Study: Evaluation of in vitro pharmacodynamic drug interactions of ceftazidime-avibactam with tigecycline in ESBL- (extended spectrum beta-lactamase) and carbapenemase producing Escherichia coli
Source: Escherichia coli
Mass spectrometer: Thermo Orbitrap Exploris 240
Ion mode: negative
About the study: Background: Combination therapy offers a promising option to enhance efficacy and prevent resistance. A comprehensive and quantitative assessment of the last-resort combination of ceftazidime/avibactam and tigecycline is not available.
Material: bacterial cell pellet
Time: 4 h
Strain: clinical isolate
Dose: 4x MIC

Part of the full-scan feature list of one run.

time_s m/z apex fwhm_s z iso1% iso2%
751 231.099 4.0e5 6 1 14 -
751 194.901 1.9e5 3 - - -
751 207.992 1.0e5 8 - - -
751 229.012 1.0e5 8 - - -
751 329.076 1.0e5 4 - - -
751 336.888 9.5e4 12 - - -
751 274.873 7.0e5 6 - - -
751 178.885 4.3e5 6 - - -
751 254.914 1.6e5 6 - - -
751 198.894 1.1e5 7 - - -
751 252.925 9.3e4 9 - - -
752 78.959 7.2e5 10 - - -
752 197.895 5.0e5 6 1 12 -
752 176.936 4.8e5 7 - - -
752 174.947 4.7e5 11 - - -
752 314.906 1.8e5 9 - - -
752 178.973 1.8e5 13 - - -
752 275.872 9.9e4 6 1 18 -
752 198.918 7.8e4 10 - - -
753 216.929 1.9e5 11 - - -
753 352.850 1.8e5 7 - - -
753 184.959 1.4e5 4 - - -
753 232.903 8.7e4 10 - - -
753 352.862 7.4e4 10 - - -
754 234.914 9.7e4 8 - - -
754 91.030 9.3e4 126 - - -
754 152.987 4.8e5 7 - - -
754 257.975 1.2e5 4 - - -
755 61.989 9.0e4 3 - - -
755 270.889 7.9e4 19 - - -
756 73.030 4.8e5 17 - - -
756 350.861 2.1e5 14 1 26 -
756 314.931 1.2e5 16 - - -
756 274.880 1.1e5 15 - - -
756 61.018 2.0e6 4 - - -
756 272.884 1.6e6 16 - - -
756 273.883 3.3e5 14 - - -
759 133.014 4.5e5 8 - - -
759 217.083 3.0e5 4 1 8 -
759 194.947 1.3e5 5 - - -
759 208.935 9.7e4 6 - - -
759 116.929 6.6e5 7 - - -
761 61.018 2.1e6 6 - - -
761 195.906 1.5e6 18 1 9 2
761 236.953 1.0e6 30 - - -
761 83.025 4.0e5 34 - - -
761 237.953 1.5e5 21 - - -
761 133.992 1.5e5 19 - - -
761 284.920 8.1e4 15 - - -
761 192.912 4.3e5 19 - - -
761 205.036 2.0e5 19 1 9 -
762 196.895 1.7e6 4 - - -
762 132.868 2.0e5 84 - - -
762 197.895 1.8e5 4 - - -
762 275.872 9.7e4 4 - - -
762 352.850 8.7e4 4 1 25 -
763 274.873 6.6e5 4 - - -
763 587.030 4.3e5 5 1 19 5
763 89.025 4.0e5 38 - - -
763 603.004 1.7e5 5 1 14 -
763 178.885 1.6e5 4 - - -
763 194.901 1.1e5 8 - - -
763 251.004 9.4e4 7 - - -
763 265.148 7.8e4 5 - - -
763 61.018 2.1e6 7 - - -
763 191.020 1.0e6 18 1 8 -
763 448.005 1.8e5 8 1 12 -
763 685.007 1.3e5 5 1 22 -
763 106.041 1.2e5 3 - - -
763 304.979 1.2e5 21 - - -
763 463.979 7.3e4 9 - - -
764 62.784 4.1e5 4 - - -
764 545.982 8.4e4 8 - - -
764 87.009 7.7e4 43 - - -
764 61.018 2.1e6 3 - - -
764 133.014 4.8e5 13 - - -
764 259.023 8.8e4 7 - - -
764 421.971 8.4e4 4 - - -
765 165.020 3.9e5 46 1 12 -
766 618.086 3.1e5 6 1 22 -
766 106.041 1.3e5 3 - - -
766 78.959 1.6e5 9 - - -
767 233.078 6.9e5 6 1 10 -
767 420.022 1.4e5 7 - - -
767 404.048 9.4e4 5 - - -
768 89.025 3.8e5 3 - - -
769 61.018 1.9e6 2 - - -
770 246.028 2.5e5 11 - - -
770 106.041 1.7e5 5 - - -
770 248.030 8.4e4 11 - - -
771 73.030 4.7e5 4 - - -
771 124.020 1.9e5 11 - - -
771 284.987 1.0e5 15 - - -
771 269.013 2.4e5 16 - - -
771 246.034 9.2e4 13 - - -
772 261.038 8.9e5 6 1 7 -
772 96.970 7.8e5 18 - - -
772 133.015 3.4e5 6 - - -
772 219.063 1.1e5 4 - - -
772 366.990 9.4e4 15 - - -
773 83.025 4.2e5 16 - - -
773 61.018 2.0e6 9 - - -
774 73.030 4.1e5 4 - - -
775 349.536 1.2e5 6 2 27 -
776 338.545 1.7e6 6 1 5 -
776 678.096 4.6e5 6 1 24 6
776 339.047 3.5e5 6 2 26 -
776 133.014 2.5e5 18 - - -
776 122.980 1.1e5 21 - - -
777 73.030 4.5e5 6 - - -
778 115.004 1.0e6 4 1 4 -
778 78.959 1.0e5 11 - - -
778 259.023 9.6e4 7 - - -
778 71.014 3.2e5 5 - - -
779 61.018 2.0e6 7 - - -
781 289.033 3.1e5 6 1 7 -
782 173.009 3.6e5 3 - - -
783 141.017 2.3e6 6 - - -
783 83.025 4.2e5 4 - - -
783 65.015 2.1e5 61 - - -
786 141.017 2.3e6 6 - - -
786 362.052 1.2e6 7 1 10 2
786 129.020 4.0e5 4 1 6 -
786 85.030 1.4e5 7 - - -
786 61.018 1.9e6 4 - - -
786 173.009 1.0e6 6 1 6 1
786 639.109 3.6e5 6 1 28 7
786 189.052 9.9e4 4 - - -
786 384.034 8.9e4 6 1 9 -
786 111.009 8.2e4 6 - - -
787 60.018 9.1e4 3 - - -
787 242.151 8.7e4 10 - - -
788 194.906 1.6e6 9 - - -
788 83.025 4.4e5 14 - - -
789 73.030 4.3e5 6 - - -
789 61.018 1.9e6 4 - - -
789 156.991 4.0e5 27 - - -
791 61.018 1.9e6 6 - - -
793 73.030 4.4e5 7 - - -
793 423.031 9.5e4 18 - - -
794 402.996 7.4e5 7 1 11 2
794 424.978 9.8e4 7 - - -
794 194.906 1.5e6 9 - - -
795 133.014 1.9e5 8 - - -
796 141.017 2.2e6 5 - - -
797 61.018 1.9e6 3 - - -
798 146.966 7.1e5 9 - - -
800 460.206 9.1e4 6 1 21 -
801 83.025 4.3e5 14 - - -
801 106.041 1.2e5 3 - - -
802 278.001 1.9e5 41 - - -
802 133.014 1.9e5 3 - - -
802 480.983 7.5e4 11 - - -
802 355.979 7.3e4 31 - - -
804 232.925 1.1e5 35 - - -
804 553.224 8.9e4 6 1 38 -
804 531.242 6.9e5 6 1 23 4
805 313.931 2.1e5 41 - - -
805 235.954 2.1e5 42 - - -
805 286.912 1.8e5 34 - - -
805 288.909 8.0e4 35 - - -
806 96.960 7.0e5 3 - - -
806 116.929 7.5e5 42 - - -
808 259.023 3.0e5 6 1 7 -
808 304.979 1.1e5 7 - - -
809 195.906 1.6e6 5 1 8 3
809 134.895 1.3e6 14 - - -
809 236.953 1.1e6 11 1 3 3
809 116.929 8.8e5 3 - - -
809 191.020 8.1e5 4 1 6 -
809 133.014 6.8e5 9 1 5 -
809 192.912 5.2e5 5 - - -
809 174.938 2.7e5 3 - - -
809 149.009 2.0e5 6 - - -
809 138.971 2.0e5 4 - - -
809 237.953 1.7e5 7 1 11 -
809 252.915 1.6e5 3 - - -
809 205.036 1.5e5 6 1 8 -
809 265.148 9.3e4 5 - - -
809 311.169 9.1e4 4 1 18 -
809 176.895 7.6e4 5 - - -
809 135.895 1.4e5 13 - - -
809 196.895 1.4e5 3 - - -
809 133.992 1.4e5 11 - - -
809 273.891 1.3e5 4 - - -
809 106.041 1.2e5 9 - - -
809 98.956 9.8e4 4 - - -
809 822.961 8.4e4 6 - - -
810 216.910 1.0e5 6 - - -
810 284.920 8.5e4 8 - - -
811 61.018 1.9e6 4 - - -
811 168.836 9.0e4 10 - - -
812 170.833 1.2e5 11 - - -
813 61.018 2.0e6 6 - - -
813 165.020 3.9e5 32 - - -
813 141.017 2.1e6 7 - - -
814 356.172 8.3e4 12 1 21 -
815 116.929 6.7e5 24 - - -
815 210.932 2.0e5 27 - - -
815 386.017 1.0e5 9 1 9 -
